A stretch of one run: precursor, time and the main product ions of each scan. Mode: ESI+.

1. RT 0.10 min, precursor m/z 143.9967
top (above 70% of base peak):
84.9598
high (30-70%):
120.0236	122.0193
mid (10-30%):
102.9701	121.9660
low (below 10%):
84.9376	97.0076	102.9482	119.9504	120.9809	125.9642

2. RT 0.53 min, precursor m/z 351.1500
top (above 70% of base peak):
333.1439
mid (10-30%):
84.0809
low (below 10%):
70.0652	76.9181	114.0664	252.0965	264.7409	334.1441

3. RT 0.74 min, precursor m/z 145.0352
top (above 70% of base peak):
122.0192
mid (10-30%):
84.9597	121.9661
low (below 10%):
72.0810	97.0075	104.0086	120.0237	126.9555

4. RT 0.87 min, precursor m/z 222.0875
top (above 70% of base peak):
134.0600	222.0891
high (30-70%):
204.0764
mid (10-30%):
120.0808
low (below 10%):
81.8812	81.8861	166.0860	178.1222

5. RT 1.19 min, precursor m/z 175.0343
top (above 70% of base peak):
146.0601
high (30-70%):
175.0343
mid (10-30%):
151.9378
low (below 10%):
86.0058	116.0037	119.0688	119.0856	147.0635

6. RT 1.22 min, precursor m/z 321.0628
top (above 70% of base peak):
159.0279
mid (10-30%):
168.1020	186.1120
low (below 10%):
54.0168	93.0877	306.2944

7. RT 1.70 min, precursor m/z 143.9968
top (above 70% of base peak):
84.9598
high (30-70%):
120.0235	122.0191
mid (10-30%):
97.0073	102.9702
low (below 10%):
78.9972	102.0131	120.9809	121.9662

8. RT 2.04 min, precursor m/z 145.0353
top (above 70% of base peak):
122.0192
mid (10-30%):
84.9597	121.9660
low (below 10%):
62.9294	97.0076	103.9557	104.0086

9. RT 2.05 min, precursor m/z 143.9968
top (above 70% of base peak):
84.9598
high (30-70%):
120.0235	122.0191
mid (10-30%):
97.0075	102.9700	121.9662
low (below 10%):
78.9972	102.0130	120.9807

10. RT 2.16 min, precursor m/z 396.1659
top (above 70% of base peak):
182.1171	197.0441
high (30-70%):
200.1281
mid (10-30%):
396.1659
low (below 10%):
74.0092	86.0964	256.1514	280.1208

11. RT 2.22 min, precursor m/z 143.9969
top (above 70% of base peak):
84.9597
high (30-70%):
120.0235	122.0192
mid (10-30%):
97.0075	102.9703	121.9662
low (below 10%):
62.9296	78.9974	102.0132	120.9810

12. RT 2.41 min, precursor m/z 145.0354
top (above 70% of base peak):
122.0192
high (30-70%):
121.9661
mid (10-30%):
84.9598
low (below 10%):
62.9295	97.0077	102.9704	103.9556	104.0086	128.0496

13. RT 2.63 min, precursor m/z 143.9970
top (above 70% of base peak):
84.9598	120.0236
high (30-70%):
121.9661	122.0192
mid (10-30%):
97.0077	102.9703
low (below 10%):
60.9583	62.9294	78.9971	102.0130	103.9557	120.9812

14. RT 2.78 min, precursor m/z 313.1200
top (above 70% of base peak):
126.0548	313.1169
high (30-70%):
184.0607	188.0708
mid (10-30%):
123.0448

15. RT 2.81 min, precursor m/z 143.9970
top (above 70% of base peak):
84.9598	120.0236	122.0192
high (30-70%):
121.9661
mid (10-30%):
97.0076	102.9703
low (below 10%):
62.9297	78.9973	79.0179	86.0968	98.0968	102.0134	103.9557	117.0699	120.9808	121.0269

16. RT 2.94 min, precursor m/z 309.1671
top (above 70% of base peak):
309.1658
low (below 10%):
58.9774	60.9010	70.0656	150.1915	152.9880	248.1837

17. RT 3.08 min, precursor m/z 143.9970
top (above 70% of base peak):
84.9598	120.0236	122.0192
high (30-70%):
121.9661
mid (10-30%):
97.0076	102.9702
low (below 10%):
60.9580	62.9294	78.9971	79.0178	102.0131	103.9557	117.0700	120.9804	121.0272

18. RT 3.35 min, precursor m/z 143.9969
top (above 70% of base peak):
84.9598	120.0236	122.0192
high (30-70%):
121.9661
mid (10-30%):
62.9295	97.0078	102.9702
low (below 10%):
56.9655	60.9581	78.9973	79.0183	102.0131	103.9556	117.0705	120.9808	121.0273

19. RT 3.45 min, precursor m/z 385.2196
top (above 70% of base peak):
385.2197
low (below 10%):
86.0964	121.9094

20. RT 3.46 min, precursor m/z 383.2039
top (above 70% of base peak):
383.2027
low (below 10%):
64.5848	84.0803	100.2818	137.1966	190.7069	246.6328

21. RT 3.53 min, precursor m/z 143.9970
top (above 70% of base peak):
84.9599	120.0237	122.0193
high (30-70%):
121.9663
mid (10-30%):
97.0077	102.9702	103.9557
low (below 10%):
60.9581	62.9294	78.9974	79.0181	102.0130	103.0543	104.0083	117.0696	120.9648	120.9808

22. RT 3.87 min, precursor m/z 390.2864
top (above 70% of base peak):
104.0707
mid (10-30%):
86.0601
low (below 10%):
76.9080	95.0851	390.2850

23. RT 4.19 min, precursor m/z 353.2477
top (above 70% of base peak):
353.2501
mid (10-30%):
95.0857	145.1012	157.1010	159.1170	199.1484	211.1479	335.2368
low (below 10%):
81.0700	93.0700	105.0699	107.0856	121.1011	131.0855	133.1011	143.0857	147.1170	161.1327	169.1018	171.1169	185.1324	197.1322	209.1328	225.1631	252.1866	253.1949	271.1702	317.2265

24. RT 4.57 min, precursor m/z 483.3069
top (above 70% of base peak):
483.3116
mid (10-30%):
393.2780
low (below 10%):
75.0264	81.0700	112.0078	238.9031	290.7168	394.2823	465.2583

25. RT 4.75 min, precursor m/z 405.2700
top (above 70% of base peak):
137.0459	345.2257	375.2487
high (30-70%):
69.0884	74.9936

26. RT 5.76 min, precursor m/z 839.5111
top (above 70% of base peak):
411.1979	429.2086
mid (10-30%):
409.1843	412.2012	427.1931	430.2125
low (below 10%):
88.9732	91.1280	247.0638	410.1917	428.1946	441.1758	447.2206	529.6642	689.4011

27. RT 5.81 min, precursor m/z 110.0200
top (above 70% of base peak):
87.0041
mid (10-30%):
67.0546	77.9989	96.0093
low (below 10%):
69.0451	72.9374	81.0700	86.0065	90.9479

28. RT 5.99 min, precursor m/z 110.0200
top (above 70% of base peak):
87.0041
mid (10-30%):
96.0093
low (below 10%):
67.0546	69.0451	72.9374	77.9990	81.0700

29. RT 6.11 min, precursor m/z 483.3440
top (above 70% of base peak):
483.3447
low (below 10%):
152.1986	316.9690	428.5029	454.8709

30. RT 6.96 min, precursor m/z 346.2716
top (above 70% of base peak):
346.2739
low (below 10%):
56.0073	118.1243	131.0485	259.0096	283.1567	327.3113

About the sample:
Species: Rattus
MS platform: Q Exactive
Preparation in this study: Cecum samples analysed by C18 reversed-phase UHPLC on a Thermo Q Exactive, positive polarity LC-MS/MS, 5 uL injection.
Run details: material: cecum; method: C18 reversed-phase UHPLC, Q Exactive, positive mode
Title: SEED - Rat Cecum
